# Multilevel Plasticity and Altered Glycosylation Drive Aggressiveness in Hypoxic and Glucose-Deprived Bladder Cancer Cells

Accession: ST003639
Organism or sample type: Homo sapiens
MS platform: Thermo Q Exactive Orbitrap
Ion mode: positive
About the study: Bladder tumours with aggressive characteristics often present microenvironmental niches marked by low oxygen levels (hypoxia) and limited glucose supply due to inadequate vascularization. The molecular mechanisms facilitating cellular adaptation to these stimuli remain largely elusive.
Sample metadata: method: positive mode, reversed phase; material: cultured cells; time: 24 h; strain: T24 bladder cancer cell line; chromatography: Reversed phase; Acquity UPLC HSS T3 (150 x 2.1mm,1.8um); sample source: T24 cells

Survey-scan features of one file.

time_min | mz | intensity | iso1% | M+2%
1.14 | 131.970 | 1.4e5 | - | -
1.14 | 141.965 | 1.1e5 | - | -
1.14 | 236.034 | 1.0e5 | - | -
1.14 | 154.978 | 9.7e4 | - | -
1.14 | 222.960 | 7.2e4 | - | -
1.14 | 183.138 | 6.4e4 | - | -
1.14 | 214.003 | 5.8e4 | - | -
1.14 | 96.961 | 5.5e4 | - | -
1.16 | 294.863 | 1.5e5 | - | -
1.16 | 264.029 | 8.7e4 | - | -
1.16 | 90.092 | 8.5e4 | - | -
1.16 | 169.998 | 8.3e4 | - | -
1.16 | 293.855 | 8.2e4 | - | -
1.16 | 252.979 | 7.8e4 | - | -
1.16 | 328.868 | 7.6e4 | - | -
1.16 | 233.021 | 7.3e4 | - | -
1.16 | 144.966 | 7.0e4 | - | -
1.16 | 215.024 | 6.9e4 | - | -
1.16 | 284.834 | 6.9e4 | - | -
1.18 | 135.979 | 2.2e5 | - | -
1.18 | 121.008 | 9.3e4 | - | -
1.18 | 163.977 | 9.2e4 | - | -
1.18 | 166.943 | 8.9e4 | - | -
1.18 | 250.013 | 8.3e4 | - | -
1.18 | 190.987 | 8.3e4 | - | -
1.18 | 219.113 | 7.0e4 | - | -
1.18 | 127.022 | 6.8e4 | - | -
1.18 | 164.115 | 5.8e4 | - | -
1.20 | 111.117 | 2.3e5 | - | -
1.20 | 141.091 | 2.1e5 | - | -
1.20 | 177.127 | 1.8e5 | - | -
1.20 | 176.972 | 1.3e5 | - | -
1.20 | 156.966 | 1.3e5 | - | -
1.20 | 139.075 | 1.1e5 | - | -
1.20 | 141.914 | 9.7e4 | - | -
1.20 | 195.174 | 8.5e4 | - | -
1.20 | 149.978 | 8.0e4 | - | -
1.20 | 226.954 | 7.7e4 | - | -
1.20 | 121.966 | 6.7e4 | - | -
1.23 | 81.071 | 2.7e5 | - | -
1.23 | 89.940 | 2.5e5 | - | -
1.23 | 113.060 | 2.4e5 | - | -
1.23 | 81.018 | 2.0e5 | - | -
1.23 | 297.082 | 1.9e5 | - | -
1.23 | 146.982 | 1.7e5 | - | -
1.23 | 105.935 | 1.6e5 | - | -
1.23 | 97.065 | 1.6e5 | - | -
1.23 | 113.097 | 1.6e5 | - | -
1.23 | 157.974 | 1.4e5 | - | -
1.23 | 135.117 | 1.4e5 | - | -
1.23 | 156.975 | 8.7e4 | - | -
1.23 | 187.917 | 8.1e4 | - | -
1.23 | 208.955 | 7.4e4 | - | -
1.23 | 175.112 | 7.0e4 | - | -
1.23 | 186.956 | 6.9e4 | - | -
1.23 | 277.860 | 6.9e4 | - | -
1.23 | 205.159 | 6.8e4 | - | -
1.25 | 143.107 | 2.9e5 | - | -
1.25 | 90.948 | 2.9e5 | - | -
1.25 | 142.959 | 2.9e5 | - | -
1.25 | 112.956 | 2.8e5 | - | -
1.25 | 127.076 | 2.7e5 | - | -
1.25 | 129.091 | 2.6e5 | - | -
1.25 | 157.122 | 2.6e5 | - | -
1.25 | 135.946 | 2.4e5 | - | -
1.25 | 97.008 | 2.1e5 | - | -
1.25 | 85.065 | 2.0e5 | - | -
1.25 | 149.961 | 2.0e5 | - | -
1.25 | 371.101 | 1.9e5 | - | -
1.25 | 135.044 | 1.8e5 | - | -
1.25 | 117.946 | 1.8e5 | - | -
1.25 | 178.032 | 1.8e5 | - | -
1.25 | 275.889 | 1.7e5 | - | -
1.25 | 222.019 | 1.6e5 | - | -
1.25 | 145.966 | 1.4e5 | - | -
1.25 | 271.263 | 1.3e5 | - | -
1.25 | 174.985 | 1.3e5 | - | -
1.25 | 219.031 | 1.2e5 | - | -
1.25 | 219.898 | 1.1e5 | - | -
1.25 | 78.998 | 1.1e5 | - | -
1.25 | 86.061 | 1.0e5 | - | -
1.25 | 136.029 | 1.0e5 | - | -
1.25 | 129.055 | 1.0e5 | - | -
1.25 | 120.981 | 1.0e5 | - | -
1.25 | 106.943 | 9.1e4 | - | -
1.25 | 117.935 | 8.8e4 | - | -
1.25 | 88.024 | 8.3e4 | - | -
1.25 | 105.956 | 7.9e4 | - | -
1.25 | 106.008 | 6.4e4 | - | -
1.27 | 121.029 | 2.4e5 | - | -
1.27 | 118.943 | 2.2e5 | - | -
1.27 | 145.122 | 2.1e5 | - | -
1.27 | 107.050 | 1.9e5 | - | -
1.27 | 221.154 | 1.9e5 | - | -
1.27 | 75.081 | 1.7e5 | - | -
1.27 | 89.060 | 1.6e5 | - | -
1.27 | 83.050 | 1.5e5 | - | -
1.27 | 99.045 | 1.4e5 | - | -
1.27 | 129.128 | 1.3e5 | - | -
1.27 | 108.959 | 1.3e5 | - | -
1.27 | 178.946 | 1.3e5 | - | -
1.27 | 223.064 | 1.3e5 | - | -
1.27 | 115.112 | 1.2e5 | - | -
1.27 | 83.086 | 1.2e5 | - | -
1.27 | 445.120 | 1.1e5 | - | -
1.27 | 167.143 | 8.5e4 | - | -
1.27 | 161.012 | 8.1e4 | - | -
1.27 | 149.060 | 8.1e4 | - | -
1.27 | 232.014 | 6.9e4 | - | -
1.27 | 143.143 | 6.8e4 | - | -
1.27 | 179.143 | 6.0e4 | - | -
1.29 | 147.044 | 2.6e5 | - | -
1.29 | 119.050 | 2.4e5 | - | -
1.29 | 125.060 | 2.3e5 | - | -
1.29 | 202.988 | 2.0e5 | - | -
1.29 | 146.997 | 1.8e5 | - | -
1.29 | 318.118 | 1.5e5 | - | -
1.29 | 95.086 | 1.4e5 | - | -
1.29 | 122.068 | 1.3e5 | - | -
1.29 | 93.070 | 9.0e4 | - | -
1.29 | 97.029 | 8.3e4 | - | -
1.29 | 215.164 | 8.0e4 | - | -
1.31 | 160.069 | 8.4e4 | - | -
1.31 | 97.102 | 7.3e4 | - | -
1.31 | 241.155 | 7.3e4 | - | -
1.33 | 136.005 | 1.5e5 | - | -
1.33 | 136.031 | 1.4e5 | - | -
1.33 | 197.154 | 8.0e4 | - | -
1.35 | 105.034 | 6.2e4 | - | -
1.40 | 195.174 | 8.8e4 | - | -
1.40 | 236.939 | 6.5e4 | - | -
1.40 | 274.901 | 6.0e4 | - | -
1.42 | 99.014 | 2.7e5 | - | -
1.42 | 237.908 | 1.1e5 | - | -
1.42 | 160.972 | 7.0e4 | - | -
1.42 | 140.115 | 6.8e4 | - | -
1.42 | 149.045 | 6.8e4 | - | -
1.42 | 179.072 | 5.4e4 | - | -
1.44 | 199.169 | 2.0e5 | - | -
1.44 | 90.009 | 1.3e5 | - | -
1.44 | 195.102 | 1.0e5 | - | -
1.44 | 191.024 | 7.9e4 | - | -
1.46 | 291.070 | 3.0e5 | - | -
1.46 | 232.027 | 1.4e5 | - | -
1.46 | 216.054 | 1.1e5 | - | -
1.46 | 113.960 | 1.1e5 | - | -
1.46 | 119.988 | 6.6e4 | - | -
1.46 | 115.539 | 4.9e4 | - | -
1.48 | 213.980 | 1.9e5 | - | -
1.48 | 136.038 | 1.2e5 | - | -
1.48 | 87.005 | 1.1e5 | - | -
1.48 | 113.970 | 1.0e5 | - | -
1.48 | 124.019 | 7.7e4 | - | -
1.48 | 155.143 | 6.0e4 | - | -
1.51 | 249.185 | 8.7e4 | - | -
1.51 | 226.954 | 7.3e4 | - | -
1.51 | 114.124 | 5.6e4 | - | -
1.53 | 136.016 | 1.9e5 | - | -
1.53 | 179.118 | 1.5e5 | - | -
1.53 | 139.021 | 9.3e4 | - | -
1.53 | 318.118 | 6.2e4 | - | -
1.53 | 247.206 | 5.8e4 | - | -
1.53 | 186.956 | 5.7e4 | - | -
1.55 | 177.102 | 9.2e4 | - | -
1.55 | 181.159 | 7.9e4 | - | -
1.55 | 88.024 | 6.8e4 | - | -
1.55 | 109.011 | 6.6e4 | - | -
1.55 | 163.094 | 5.1e4 | - | -
1.57 | 136.064 | 2.1e5 | - | -
1.57 | 208.944 | 1.9e5 | - | -
1.57 | 203.059 | 8.0e4 | - | -
1.57 | 223.919 | 8.0e4 | - | -
1.57 | 175.112 | 6.4e4 | - | -
1.57 | 156.138 | 6.3e4 | - | -
1.59 | 136.026 | 2.0e5 | - | -
1.59 | 109.023 | 1.2e5 | - | -
1.59 | 232.928 | 7.9e4 | - | -
1.59 | 141.127 | 7.8e4 | - | -
1.59 | 109.076 | 6.2e4 | - | -
1.59 | 115.958 | 6.1e4 | - | -
1.59 | 160.973 | 5.7e4 | - | -
1.62 | 148.018 | 1.8e5 | - | -
1.62 | 173.079 | 1.7e5 | - | -
1.62 | 244.947 | 8.8e4 | - | -
1.62 | 172.170 | 6.9e4 | - | -
1.62 | 257.042 | 5.8e4 | - | -
1.64 | 164.107 | 1.1e5 | - | -
1.64 | 275.900 | 1.1e5 | - | -
1.64 | 151.097 | 1.0e5 | - | -
1.64 | 246.936 | 1.0e5 | - | -
1.64 | 113.951 | 8.2e4 | - | -
1.64 | 138.028 | 7.4e4 | - | -
1.64 | 136.084 | 6.7e4 | - | -
1.64 | 124.076 | 6.7e4 | - | -
1.64 | 207.985 | 6.5e4 | - | -
1.64 | 114.059 | 5.4e4 | - | -
1.66 | 169.998 | 1.4e5 | - | -
1.66 | 98.516 | 8.1e4 | - | -
1.68 | 172.112 | 6.2e4 | - | -
1.68 | 318.886 | 6.2e4 | - | -
